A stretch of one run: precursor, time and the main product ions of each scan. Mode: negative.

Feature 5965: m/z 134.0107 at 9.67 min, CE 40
[66.0102]=60|[93.0214]=8|[107.0243]=46|[130.0638]=8|[134.0117]=100

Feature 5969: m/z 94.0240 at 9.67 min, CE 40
[66.0102]=44|[89.1915]=13|[94.0248]=100

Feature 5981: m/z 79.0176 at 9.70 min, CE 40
[52.7562]=55|[52.8905]=56|[54.0361]=54|[56.1947]=65|[57.7514]=54|[58.0636]=58|[63.3884]=57|[67.0440]=56|[67.7888]=53|[67.9036]=54|[68.5468]=53|[70.7055]=55|[75.7249]=55|[79.0181]=100

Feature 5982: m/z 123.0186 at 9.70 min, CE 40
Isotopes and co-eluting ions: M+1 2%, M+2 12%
[57.4968]=17|[62.8742]=16|[92.4423]=15|[123.0195]=100

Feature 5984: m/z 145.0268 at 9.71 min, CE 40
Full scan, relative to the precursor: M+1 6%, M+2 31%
[66.0102]=35|[120.8426]=21|[145.0280]=100

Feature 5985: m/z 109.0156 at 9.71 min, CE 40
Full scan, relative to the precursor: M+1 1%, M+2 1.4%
[62.7786]=6|[66.0102]=7|[84.3806]=7|[109.0161]=100

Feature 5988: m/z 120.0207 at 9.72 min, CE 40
[66.0101]=12|[93.0212]=100

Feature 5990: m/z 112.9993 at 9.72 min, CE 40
[107.7580]=100

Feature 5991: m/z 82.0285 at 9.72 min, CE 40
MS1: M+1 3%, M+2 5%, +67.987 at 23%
[51.9099]=14|[70.9062]=15|[79.9181]=14|[82.0289]=100

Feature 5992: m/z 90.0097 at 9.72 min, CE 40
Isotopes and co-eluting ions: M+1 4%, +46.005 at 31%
[69.0235]=15|[79.7697]=15|[85.6677]=16|[90.0102]=100

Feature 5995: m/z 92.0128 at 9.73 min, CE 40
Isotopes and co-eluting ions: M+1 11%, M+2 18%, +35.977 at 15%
[53.8455]=22|[65.0150]=69|[66.0103]=100|[69.8541]=25

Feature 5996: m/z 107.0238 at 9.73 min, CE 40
[66.0101]=29|[76.4349]=28|[107.0246]=100

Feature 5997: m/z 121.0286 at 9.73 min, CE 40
[65.0148]=38|[93.0212]=44|[94.0247]=100

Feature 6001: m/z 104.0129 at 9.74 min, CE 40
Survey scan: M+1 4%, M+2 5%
[58.0203]=38|[102.0973]=36|[104.0139]=100

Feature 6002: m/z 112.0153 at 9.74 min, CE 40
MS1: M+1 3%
[60.9231]=10|[84.6743]=10|[112.0158]=100

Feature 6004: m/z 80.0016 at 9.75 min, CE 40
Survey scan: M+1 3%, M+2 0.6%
[54.0401]=17|[80.0018]=100

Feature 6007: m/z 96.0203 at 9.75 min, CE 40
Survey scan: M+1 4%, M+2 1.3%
[53.6345]=11|[78.6424]=11|[96.0208]=100

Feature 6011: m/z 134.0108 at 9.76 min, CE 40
[66.0100]=84|[93.0211]=9|[107.0242]=45|[134.0115]=100

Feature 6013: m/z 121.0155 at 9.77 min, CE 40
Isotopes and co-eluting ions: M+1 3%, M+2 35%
[75.9207]=18|[121.0167]=100

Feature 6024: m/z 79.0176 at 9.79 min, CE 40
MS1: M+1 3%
[58.6189]=57|[79.0179]=100

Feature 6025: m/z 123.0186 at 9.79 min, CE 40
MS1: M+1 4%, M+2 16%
[52.1900]=14|[69.4045]=12|[80.5957]=13|[123.0193]=100

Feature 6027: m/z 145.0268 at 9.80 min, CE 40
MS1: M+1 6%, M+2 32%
[54.6976]=13|[66.0100]=39|[115.8755]=19|[145.0278]=100

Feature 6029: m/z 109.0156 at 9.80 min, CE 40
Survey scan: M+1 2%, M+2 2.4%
[62.8734]=25|[71.4642]=31|[75.3323]=28|[80.2813]=28|[80.2874]=28|[109.0163]=100

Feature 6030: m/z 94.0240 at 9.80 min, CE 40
[50.0607]=13|[66.0102]=50|[94.0247]=100

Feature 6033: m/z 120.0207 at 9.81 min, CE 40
[66.0101]=13|[93.0211]=100

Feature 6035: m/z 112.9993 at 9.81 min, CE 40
[52.4640]=84|[64.9994]=100|[66.9748]=82

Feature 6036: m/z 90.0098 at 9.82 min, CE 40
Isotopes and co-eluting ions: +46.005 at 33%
[50.7190]=26|[53.8066]=25|[63.5868]=27|[90.0102]=100

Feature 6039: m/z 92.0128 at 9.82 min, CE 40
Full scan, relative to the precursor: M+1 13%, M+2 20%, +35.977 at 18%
[51.0186]=19|[65.0148]=62|[66.0100]=100

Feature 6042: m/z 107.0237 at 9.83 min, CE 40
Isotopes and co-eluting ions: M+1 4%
[55.0700]=40|[66.0102]=64|[107.0247]=100

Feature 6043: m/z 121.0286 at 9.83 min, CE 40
[65.0151]=38|[93.0215]=69|[94.0248]=100

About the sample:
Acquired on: Thermo Orbitrap Exploris 120
Study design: Intestinal epithelial cell-specific TIGAR knockout mice were compared with floxed control mice to test whether accumulation of 6-phosphogluconate and lactate seen in TIGAR-knockout cells is conserved in vivo. Colon tissue from three mice per genotype was analysed by untargeted metabolomics.
Sample: run type: pooled QC; method: QC scan range m/z 70-160; material: Colon; chromatography: HILIC; Atlantis Premier BEH Z-HILIC Column (2.1 × 100 mm, 1.7 μm)
Study: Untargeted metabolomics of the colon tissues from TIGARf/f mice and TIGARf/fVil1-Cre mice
